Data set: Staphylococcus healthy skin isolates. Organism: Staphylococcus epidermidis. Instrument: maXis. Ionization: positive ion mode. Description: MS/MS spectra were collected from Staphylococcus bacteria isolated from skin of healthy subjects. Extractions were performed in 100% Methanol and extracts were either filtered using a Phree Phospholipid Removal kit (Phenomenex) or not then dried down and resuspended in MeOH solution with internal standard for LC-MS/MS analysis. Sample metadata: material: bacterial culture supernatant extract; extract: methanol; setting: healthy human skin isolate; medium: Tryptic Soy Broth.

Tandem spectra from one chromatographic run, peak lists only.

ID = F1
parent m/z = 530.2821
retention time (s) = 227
# Mass,I(rel)
116.0716,80
118.0799,21
129.1022,27
155.0802,32
169.1300,27
185.0965,20
186.1227,54
187.1111,72
223.1123,21
224.1791,22
229.1556,100
268.1617,38
281.1930,22
286.1777,26
299.2082,35
302.1309,30
303.1433,31
376.2234,23
394.2763,21
399.2701,28
405.2243,20
412.2931,51

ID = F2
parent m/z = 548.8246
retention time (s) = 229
# Mass,I(rel)
86.0984,22
169.1334,13
185.1655,17
197.1256,23
202.1241,17
212.1036,19
215.1379,17
217.1276,15
229.1547,44
230.1113,33
244.1298,14
279.1739,12
296.1977,19
326.2091,12
342.1745,18
376.2285,21
383.2323,13
395.2747,21
408.2227,16
473.2729,100
474.2787,36
525.2994,15

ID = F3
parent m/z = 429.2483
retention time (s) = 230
# Mass,I(rel)
86.0970,28
110.0723,25
116.0736,21
158.0902,21
171.1437,27
177.1018,34
183.1501,27
197.1261,21
201.1215,25
215.1391,42
222.1354,21
223.0615,30
227.0994,37
227.1540,38
229.1569,29
245.1331,26
257.1546,38
272.1400,26
275.1085,23
297.1241,21
312.2057,22
429.2513,100

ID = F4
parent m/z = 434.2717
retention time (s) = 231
# Mass,I(rel)
86.0948,18
132.1010,42
167.1229,18
169.1325,46
197.1262,100
198.1198,25
273.0672,13
279.1857,26
295.1861,24
296.1953,89
297.1919,16
303.0925,19
309.1549,13
340.1649,13
342.1783,13
343.1823,19
367.2650,17
376.2210,24
393.2523,15
394.2486,17
395.2656,79
396.2610,24

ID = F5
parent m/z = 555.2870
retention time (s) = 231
# Mass,I(rel)
120.0793,75
195.1120,17
199.1090,18
200.1352,21
215.1362,47
217.1320,21
219.1507,30
223.1069,100
224.1101,18
227.1066,22
229.1579,57
230.1521,18
236.1392,96
245.1248,39
247.1420,23
264.1330,82
318.1771,17
326.1744,44
326.2086,30
327.2079,17
360.1870,41
553.3295,31

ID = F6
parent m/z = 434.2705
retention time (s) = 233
# Mass,I(rel)
132.1007,36
169.1314,54
195.0979,28
197.1335,100
201.1275,26
219.1743,26
229.1619,31
230.1216,42
243.1406,38
244.1340,32
263.1306,30
279.1708,34
285.1412,26
292.1062,30
296.1940,34
297.1892,40
342.2042,28
394.2485,26
395.2648,97
396.2855,28
419.1177,29
431.2574,27

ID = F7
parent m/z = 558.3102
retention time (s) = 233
# Mass,I(rel)
148.0620,9
151.0471,9
163.0426,9
215.1122,9
215.1386,43
217.1198,8
219.1155,15
229.1312,9
229.1559,20
231.0856,11
236.1385,65
237.1299,11
247.1323,10
255.0785,9
255.1060,8
263.1376,12
264.1349,100
265.1345,9
346.1074,11
360.1867,23
445.1742,12
493.2862,8

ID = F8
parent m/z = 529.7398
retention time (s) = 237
# Mass,I(rel)
116.0709,49
120.0793,23
183.1559,17
204.0933,17
222.1442,18
227.1236,32
229.1529,100
230.1652,18
244.1322,30
255.1135,39
261.1347,21
276.1274,19
282.1014,29
283.1039,17
321.1146,17
325.1911,17
330.1323,19
360.1549,18
386.1906,20
420.3419,21
493.2228,18
513.2388,26

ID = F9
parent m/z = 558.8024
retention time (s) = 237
# Mass,I(rel)
86.0957,45
116.0727,42
120.0769,31
132.0918,32
181.1058,37
211.1273,33
212.1085,26
215.1420,26
217.1201,48
229.1548,100
231.0744,30
239.1643,32
245.1176,42
247.1129,36
297.1794,26
319.1219,26
325.2319,34
346.0988,76
360.1921,79
361.1904,76
453.2548,32
479.2207,31

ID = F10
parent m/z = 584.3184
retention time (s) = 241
# Mass,I(rel)
116.0733,32
175.0559,18
183.1497,56
205.0982,11
209.0991,16
211.1459,30
213.1556,10
225.1606,10
227.1031,9
229.1543,21
231.1244,100
232.1276,25
244.1372,13
259.1174,64
313.2098,10
326.1643,15
326.2073,73
327.2107,22
344.1736,10
356.1653,35
360.1940,22
469.2562,33

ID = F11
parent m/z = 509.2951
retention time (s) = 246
# Mass,I(rel)
116.0711,33
121.0697,7
130.0397,6
182.1003,7
199.1114,8
212.1435,7
217.1348,6
229.1509,23
245.1146,6
267.0950,6
281.1506,83
282.1563,15
283.1365,7
309.2050,8
326.1824,9
326.2007,7
366.2471,10
394.1559,10
394.2357,100
395.2286,17
409.2584,7
509.2918,13

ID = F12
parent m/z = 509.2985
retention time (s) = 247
# Mass,I(rel)
111.0631,9
116.0547,10
144.0154,9
178.0910,9
183.1433,9
198.0977,11
229.1585,42
230.1548,9
245.1167,24
246.1318,9
248.1345,10
256.1242,10
263.1472,8
281.1516,100
282.1585,20
284.1398,10
326.1546,9
368.1723,9
391.1519,9
394.2331,44
394.2968,9
395.2391,17

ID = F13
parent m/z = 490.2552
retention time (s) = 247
# Mass,I(rel)
116.0705,19
118.0942,8
132.0918,10
133.0697,9
165.0393,12
171.1160,9
175.0604,8
219.1388,10
229.1558,100
230.1591,25
239.1386,9
263.1516,8
299.1451,9
312.1624,7
326.2051,7
336.1389,8
359.1580,16
381.2067,8
383.1888,7
408.1805,10
424.2539,9
473.2817,14

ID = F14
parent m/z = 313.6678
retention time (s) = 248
# Mass,I(rel)
116.0710,100
160.0449,3
178.0621,9
183.1511,12
184.1524,3
206.0574,15
211.1462,13
255.1163,4
273.0970,4
273.1376,48
274.1377,14
301.1275,49
302.1354,9

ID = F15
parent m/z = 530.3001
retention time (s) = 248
# Mass,I(rel)
102.0539,18
116.0728,12
118.0435,9
129.1091,10
130.0352,11
134.0495,10
183.1499,30
215.1131,10
215.1398,22
229.0742,9
229.1139,17
229.1549,100
230.1528,12
255.1141,10
257.1419,12
272.1684,9
287.1772,9
348.2081,9
380.1567,9
409.1808,9
492.8016,12
530.2989,38

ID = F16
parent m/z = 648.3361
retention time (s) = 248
# Mass,I(rel)
107.0447,19
116.0691,17
136.0796,24
183.1536,19
201.1225,17
229.1538,100
230.1134,36
230.1566,23
244.1293,72
251.1468,18
261.1646,38
273.1293,17
293.1265,23
295.1230,26
323.1688,20
326.1966,27
421.2102,28
438.1773,23
501.1800,17
505.2578,25
545.2807,17
631.3257,29

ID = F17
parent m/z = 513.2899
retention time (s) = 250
# Mass,I(rel)
84.0411,12
86.0793,11
116.0715,15
148.0621,19
170.0613,12
171.0248,12
171.1503,37
199.1451,11
200.1364,12
211.1508,13
216.1373,11
221.0748,11
229.1487,24
230.1229,11
243.0825,12
243.1362,14
245.1128,100
255.1139,20
257.1304,12
284.1722,11
301.1348,12
432.1247,12

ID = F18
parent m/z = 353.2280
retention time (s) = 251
# Mass,I(rel)
118.0931,100
179.1088,99
183.1446,56
198.0949,44
229.0606,60
230.0614,62
238.1167,42
263.0772,17
288.2784,27
297.1142,55
306.1454,39
317.2151,45
322.1163,56
336.0599,81
350.7481,44
351.2045,62

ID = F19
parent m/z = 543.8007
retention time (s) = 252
# Mass,I(rel)
116.0714,100
117.0720,5
169.1320,3
183.1498,4
215.1411,7
229.1215,3
229.1559,38
230.1566,4
233.1398,16
234.1469,5
245.1111,5
255.1111,5
261.1341,10
263.1449,5
326.2035,4
337.1590,4
358.1857,9
376.2224,3
380.1691,3
386.1917,5
430.2291,3
473.2574,5

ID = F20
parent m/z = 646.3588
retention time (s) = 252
# Mass,I(rel)
160.1149,6
167.1011,7
177.1020,8
195.1162,12
214.1269,6
215.1351,7
229.1532,19
251.1412,5
252.1379,7
255.1137,9
259.1855,18
263.1353,34
287.1736,9
341.1812,7
344.1916,9
360.1938,100
361.1933,29
392.1887,6
410.2220,5
439.2932,8
532.2786,12
608.3046,5

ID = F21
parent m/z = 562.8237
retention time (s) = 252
# Mass,I(rel)
116.0726,15
118.0881,39
119.0786,11
199.1146,12
199.1453,13
211.0399,11
212.1274,13
224.1401,11
227.1115,34
229.0989,17
229.1563,53
230.1262,13
245.1134,13
246.1487,12
342.1270,14
344.1820,100
345.1841,29
363.1979,12
427.2608,11
455.2743,16
464.2427,11
473.2366,15

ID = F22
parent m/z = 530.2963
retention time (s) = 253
# Mass,I(rel)
116.0710,61
133.0362,13
155.0631,14
155.0827,17
169.1321,18
177.1078,13
184.0780,14
199.1191,15
211.1441,18
227.0745,15
229.1542,100
235.0965,12
241.1142,17
254.0814,16
255.1130,14
261.1346,18
273.1309,20
287.1852,15
304.2244,13
336.1380,18
370.1734,12
376.2445,17

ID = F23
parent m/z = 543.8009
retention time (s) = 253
# Mass,I(rel)
116.0718,100
117.0730,5
136.0750,5
183.1514,4
184.0634,5
202.0917,4
211.1456,4
215.1393,5
227.1068,4
229.1552,33
233.1369,10
245.1277,6
261.1335,5
262.1349,5
370.1738,4
375.1465,5
393.1841,4
473.2761,4
474.2764,5
533.2633,6
541.3532,4
542.2291,4

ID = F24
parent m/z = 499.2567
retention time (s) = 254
# Mass,I(rel)
116.0707,59
141.1017,26
155.0837,27
166.0832,31
168.0649,35
183.1365,26
196.0740,33
215.1418,57
229.1123,38
229.1558,81
243.1119,100
244.1106,30
259.1498,28
267.1342,59
269.0631,25
271.0933,60
272.1091,30
285.1243,39
285.1600,26
324.0887,27
330.1029,31
497.2895,34

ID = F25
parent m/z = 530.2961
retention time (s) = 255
# Mass,I(rel)
116.0705,17
118.0767,21
147.0763,20
155.0770,21
181.1137,19
215.1303,24
217.1295,16
229.1528,100
256.1137,20
271.0410,17
283.0471,15
283.1105,27
299.1417,16
302.1520,19
326.2001,15
333.1232,19
380.1629,18
386.2326,17
501.1941,16
528.2404,16
528.2877,23
530.2917,89

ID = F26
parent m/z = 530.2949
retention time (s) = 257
# Mass,I(rel)
116.0729,13
127.0841,14
130.0496,21
166.0851,10
174.0804,11
197.1248,11
200.1179,10
208.0441,11
215.1414,11
216.0817,10
229.1557,100
230.1626,14
245.1257,13
255.1159,10
264.1401,12
272.1320,11
293.1468,12
396.1932,10
527.2357,21
527.2928,19
528.2361,12
528.2891,15

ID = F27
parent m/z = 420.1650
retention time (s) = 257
# Mass,I(rel)
86.0990,18
87.9052,10
175.0624,31
213.1010,15
227.0986,10
229.1191,21
229.1598,14
231.1257,45
254.1268,10
257.0815,12
257.1003,10
261.0768,18
284.1274,10
294.1648,12
306.0979,15
308.1369,13
315.1304,10
327.1619,14
359.1682,10
374.1663,21
418.2346,10
420.1638,100

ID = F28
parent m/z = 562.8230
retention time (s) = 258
# Mass,I(rel)
118.0897,57
120.0823,32
171.1534,25
186.1211,27
199.1101,26
199.1387,30
200.1018,25
213.1675,30
215.1405,29
217.1202,79
221.0923,25
226.1157,31
227.1051,35
229.1508,38
230.1066,50
248.1305,31
311.0712,26
344.1841,100
345.1776,33
360.2018,33
391.7034,30
455.2688,29

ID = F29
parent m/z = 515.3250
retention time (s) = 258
# Mass,I(rel)
174.1339,22
195.1109,26
199.1394,31
215.1407,86
216.1286,21
229.1460,75
245.0592,24
245.1149,100
246.1187,31
273.2059,27
285.1263,37
298.1191,26
301.1693,29
331.1244,25
343.1874,25
358.2080,27
374.2058,21
383.2402,22
384.2358,24
422.2543,22
482.2401,23
515.3212,24

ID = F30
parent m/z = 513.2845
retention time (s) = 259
# Mass,I(rel)
171.1464,18
174.1369,10
188.0733,13
192.1450,11
200.1203,11
213.1429,10
229.1458,12
244.1330,30
245.0783,14
245.1152,100
246.1266,17
267.1422,12
269.1742,11
273.1980,18
283.1936,12
301.0817,12
314.1112,17
356.1628,13
358.1985,12
400.2116,12
409.2365,11
429.2568,12

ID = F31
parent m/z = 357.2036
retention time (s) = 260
# Mass,I(rel)
86.0622,7
86.0977,14
102.0593,10
129.0536,8
132.0967,8
139.1106,10
179.0272,10
179.0610,7
183.1535,16
191.0590,8
199.0708,7
199.0896,8
222.0876,8
229.1021,15
229.1564,100
230.1303,7
230.1630,8
245.1366,7
247.1182,78
248.1250,18
275.1008,19
276.1124,11

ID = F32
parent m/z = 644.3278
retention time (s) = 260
# Mass,I(rel)
116.0752,9
183.1512,23
211.1409,14
227.1137,13
229.1564,100
230.1585,29
245.1093,14
255.1124,22
256.0836,9
283.1063,21
284.1087,14
285.0590,9
326.2057,11
344.1858,9
345.1132,11
360.1889,24
380.1597,46
439.2829,9
493.2498,14
596.3339,13
625.3460,10
644.3290,20

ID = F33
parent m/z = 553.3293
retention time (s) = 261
# Mass,I(rel)
116.0732,23
120.0787,40
136.0724,28
166.0880,17
183.1202,20
212.1068,21
226.1246,20
229.1665,47
230.1107,100
243.1417,18
244.1261,29
245.1150,28
250.1232,22
263.1409,19
263.1645,17
326.2128,78
327.2190,23
417.1739,19
531.3146,18
550.2655,22
551.3019,33
553.3298,64

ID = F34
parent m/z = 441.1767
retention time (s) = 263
# Mass,I(rel)
116.0708,9
132.1042,7
133.0549,8
167.0555,8
183.1381,9
185.0679,26
186.0725,16
186.1729,7
195.1165,13
211.1637,7
266.1261,100
267.1364,17
294.1248,33
295.1298,9
296.1025,11
324.2205,12
326.2168,7
372.6730,7
393.0479,7
425.3206,7
439.2788,11
441.1736,50

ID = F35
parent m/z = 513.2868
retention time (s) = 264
# Mass,I(rel)
116.0732,28
171.1177,24
199.1025,29
199.1444,36
211.1183,24
215.1147,25
217.1318,33
235.1132,28
245.1106,100
273.1302,57
274.1385,59
301.1129,25
301.1319,28
329.2141,31
342.1740,33
352.1063,25
373.1817,25
396.2112,27
414.2369,25
414.7317,28
458.2622,26
511.2673,42

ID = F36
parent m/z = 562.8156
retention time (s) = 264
# Mass,I(rel)
118.0851,14
171.1511,42
191.1134,12
197.0912,12
197.1260,12
199.1020,14
199.1476,29
217.0893,12
217.1135,19
217.1319,17
219.1534,12
227.1045,27
229.1541,53
245.1069,15
245.1364,18
247.1478,15
342.1669,16
344.1839,100
383.2290,20
455.2848,24
472.2922,17
560.2405,13

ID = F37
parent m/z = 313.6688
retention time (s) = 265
# Mass,I(rel)
86.0994,4
116.0710,100
117.0664,4
166.1291,4
183.1487,8
188.0488,9
203.1342,3
205.0725,11
206.0573,21
207.0588,3
211.1451,7
231.0945,4
231.1214,20
273.1353,69
274.1362,6
301.0963,7
301.1324,40
302.1318,6
303.1250,3

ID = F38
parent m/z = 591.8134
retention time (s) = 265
# Mass,I(rel)
116.0734,7
148.0789,4
205.0934,4
210.1036,4
213.1192,5
217.1291,6
229.1515,12
244.1277,7
245.1133,100
246.1197,12
302.2185,5
310.1907,7
320.2174,5
328.1957,6
339.1931,4
342.1048,4
342.1678,8
343.1872,5
366.1725,7
435.2300,5
455.2734,6
583.3191,8

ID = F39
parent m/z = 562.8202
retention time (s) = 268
# Mass,I(rel)
116.0737,27
117.0740,16
120.0814,18
163.0002,17
177.1172,28
199.1413,67
212.1434,25
217.1281,17
229.1551,58
230.1544,17
239.1252,19
245.1367,21
278.1560,21
296.2043,17
344.1765,100
345.1880,54
358.2172,20
453.1941,22
455.1978,20
472.2432,23
487.2674,16
560.2684,26

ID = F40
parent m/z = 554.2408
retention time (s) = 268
# Mass,I(rel)
116.0735,4
167.0509,4
183.1440,3
219.1588,3
230.1202,3
236.1414,5
245.1273,6
264.1127,51
265.1203,10
266.1170,3
292.1099,100
293.1113,21
326.2069,9
554.2341,5

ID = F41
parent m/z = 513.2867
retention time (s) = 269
# Mass,I(rel)
100.0682,18
120.0919,16
171.1522,21
174.0363,17
199.1455,18
200.1412,17
212.1494,19
215.1018,18
215.1412,26
227.1017,18
229.1623,30
242.1241,28
242.1556,18
245.1090,100
270.1336,29
298.1219,40
299.1222,35
382.2419,18
414.2264,18
427.2729,18
455.2437,16
455.2677,23

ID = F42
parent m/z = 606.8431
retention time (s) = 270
# Mass,I(rel)
101.0719,8
195.1161,13
199.1106,14
217.1232,8
227.1033,28
228.1089,7
229.1286,7
229.1539,12
230.1169,10
247.1357,7
259.1806,12
287.1801,28
342.1814,32
344.1818,100
345.1708,20
427.2718,12
455.2750,19
456.2709,16
555.3318,7
583.3242,27
584.3389,8
604.3179,9

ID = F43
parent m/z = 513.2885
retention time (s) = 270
# Mass,I(rel)
86.0959,18
126.0583,15
176.1134,13
199.1476,23
214.1098,11
217.1331,14
218.1159,11
223.1102,15
229.1574,39
230.1498,12
233.1480,12
245.1111,100
246.1241,13
255.1120,15
267.1140,13
298.0810,12
313.2092,12
330.2253,13
408.1860,14
427.2705,16
434.1067,13
486.2629,13

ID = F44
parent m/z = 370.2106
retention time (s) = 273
# Mass,I(rel)
132.1001,3
159.1046,4
160.0503,8
178.0628,12
183.1526,13
188.0367,6
206.0554,24
211.1303,3
211.1449,3
217.0729,4
229.1551,91
230.1601,8
273.1347,100
274.1382,15
301.1303,41
302.1329,7
342.2380,4

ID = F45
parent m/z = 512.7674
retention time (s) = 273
# Mass,I(rel)
100.0838,10
116.0689,19
171.1205,9
171.1506,37
173.1304,9
211.1064,9
226.1252,11
229.1611,11
245.1126,100
259.1802,9
267.0583,10
296.1719,11
301.1264,12
308.0034,11
332.1634,9
374.1467,10
392.2222,11
412.1155,10
427.1511,11
427.2712,10
455.2663,13
457.2938,10

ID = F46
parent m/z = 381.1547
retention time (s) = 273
# Mass,I(rel)
105.0336,60
118.0811,20
120.0961,22
145.0504,19
172.0536,17
172.1196,17
175.0642,18
185.1587,15
211.1486,15
213.0180,16
227.1075,27
229.1523,29
231.0894,15
231.1239,24
251.0725,16
273.1379,31
276.1787,25
277.1075,23
375.2137,16
379.1982,17
379.2514,17
381.1599,100

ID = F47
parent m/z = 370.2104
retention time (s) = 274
# Mass,I(rel)
86.1022,19
120.0830,23
171.0993,14
174.0926,13
178.0666,17
183.1505,12
188.0433,19
189.1210,17
192.1140,15
202.0930,18
206.0672,16
215.1407,14
217.0751,14
229.1616,100
265.1545,18
273.1343,52
274.1515,15
301.1259,53
302.1373,22
310.1154,13
337.0404,12
351.2134,19

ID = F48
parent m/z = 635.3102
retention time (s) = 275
# Mass,I(rel)
118.0882,8
120.0892,13
186.1052,8
189.1207,8
215.1381,22
226.1234,12
227.1042,8
229.1537,15
245.1206,12
279.1384,16
319.9864,9
330.1095,11
357.1815,100
358.1879,24
376.1799,11
424.2303,9
424.2867,12
468.2676,8
492.2370,11
520.2477,67
521.2477,13
635.3145,29

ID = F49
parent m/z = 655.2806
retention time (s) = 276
# Mass,I(rel)
217.1170,5
229.1506,7
231.1201,4
236.1030,5
244.1318,15
271.1225,5
324.0710,5
397.1777,6
462.2588,4
464.2116,5
478.2263,10
492.2519,5
523.2233,9
532.4187,5
537.2449,13
552.1665,5
596.2036,6
596.2608,11
597.2618,13
652.4064,17
653.3822,4
655.2770,100

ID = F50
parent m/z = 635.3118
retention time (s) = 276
# Mass,I(rel)
116.0747,21
132.1030,17
166.0577,20
201.1170,21
213.1240,19
244.0923,30
244.1303,51
248.1655,26
261.1272,41
272.1105,19
307.1612,20
312.0230,18
331.1589,27
357.1768,71
455.1823,20
492.2389,21
493.2748,18
520.1007,18
520.2429,100
622.3862,20
633.3953,21
635.3120,79

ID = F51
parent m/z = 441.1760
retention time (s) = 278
# Mass,I(rel)
116.0728,22
184.9857,26
197.1145,25
211.1528,36
213.1491,24
230.1118,31
268.0765,32
273.1008,23
280.1451,100
281.1195,24
281.1495,48
298.0508,30
308.1397,29
351.1165,26
379.1343,33
397.1752,22
399.1812,24
424.1724,33
430.1193,22
439.2014,22
439.2986,72
441.1739,30

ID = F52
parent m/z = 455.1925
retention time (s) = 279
# Mass,I(rel)
86.0900,13
116.0683,16
175.1183,14
184.1514,17
208.0088,11
213.0639,17
215.1318,15
218.1159,15
219.1475,16
229.1577,25
245.1187,17
259.0941,12
268.0429,15
280.1462,100
281.1424,26
283.1727,13
296.1038,69
308.1319,25
324.0942,14
386.6781,16
429.2000,15
452.2962,13

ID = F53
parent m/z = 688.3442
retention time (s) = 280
# Mass,I(rel)
183.1485,43
184.1548,11
211.1448,47
230.1118,18
240.0755,25
247.1351,13
268.0731,10
293.1029,10
326.1747,16
326.2077,100
327.1555,11
327.2093,21
335.1524,61
336.1501,12
363.1470,50
363.1789,16
364.1370,23
460.1966,13
461.1906,11
573.2889,44
574.2922,19
688.3516,32

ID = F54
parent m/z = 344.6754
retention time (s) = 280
# Mass,I(rel)
116.0752,100
167.1440,15
183.1181,8
192.0102,17
217.1354,17
222.0624,27
223.1580,15
228.1820,18
230.0852,17
231.0741,8
231.1114,8
231.1671,18
240.0796,38
240.1424,19
243.1283,16
250.0643,16
252.1487,18
255.1450,17
268.0753,42
270.0426,10
335.1519,96
336.1520,27

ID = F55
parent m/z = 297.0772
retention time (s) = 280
# Mass,I(rel)
98.0806,9
115.9826,12
129.0630,10
136.1114,14
139.0874,10
167.0502,8
224.0676,6
237.1467,12
239.0781,4
253.0454,8
254.0549,8
255.0286,9
257.2410,6
277.2411,7
278.0919,6
281.0726,10
282.0554,26
282.2224,13
286.7630,7
295.1770,9
297.0755,100

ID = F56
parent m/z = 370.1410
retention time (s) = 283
# Mass,I(rel)
186.1609,32
197.0147,17
207.1767,17
211.1432,18
212.0576,18
213.0694,21
236.0780,25
237.0870,21
239.0534,18
242.1924,19
255.1193,25
257.9909,17
258.1136,20
307.1468,23
324.1378,58
325.1472,22
347.1380,18
352.1245,45
353.1302,30
368.2457,30
368.3993,24
370.1359,100

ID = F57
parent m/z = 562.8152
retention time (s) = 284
# Mass,I(rel)
118.0851,77
170.1023,14
171.1547,30
199.1094,53
199.1423,19
200.1418,13
217.1150,18
227.1034,38
229.1199,20
245.1003,19
245.1326,58
249.1623,15
285.1671,13
295.1654,68
342.1790,18
344.1424,14
344.1807,100
345.1787,16
454.2112,19
463.7739,15
513.0393,15
539.2872,16

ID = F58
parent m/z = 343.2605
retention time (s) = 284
# Mass,I(rel)
110.0711,11
112.0761,43
113.0404,10
118.0909,14
125.0952,13
129.0903,10
162.1032,13
175.1085,100
176.1134,21
211.1371,9
230.1389,12
234.1202,9
236.1111,8
244.1099,7
283.2469,8
283.2739,11
284.2356,8
297.1063,11
309.0929,12
325.2554,34
326.2526,15
343.2652,92

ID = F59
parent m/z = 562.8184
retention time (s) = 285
# Mass,I(rel)
116.0696,56
166.0640,24
185.0977,21
199.1142,32
199.1538,28
217.1010,27
218.1083,23
227.1095,45
229.1441,23
243.1107,23
245.1467,24
247.1466,28
268.2168,30
297.1838,31
308.1275,27
326.1720,23
342.1814,61
344.1900,100
345.1965,26
409.2176,22
472.2249,26
472.2728,21

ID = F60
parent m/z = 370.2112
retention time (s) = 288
# Mass,I(rel)
183.1493,6
188.0466,4
206.0616,3
211.1420,9
217.0695,5
229.1154,7
229.1542,100
230.1593,14
231.1268,7
273.1337,30
274.1353,5
301.1273,20
302.1418,3
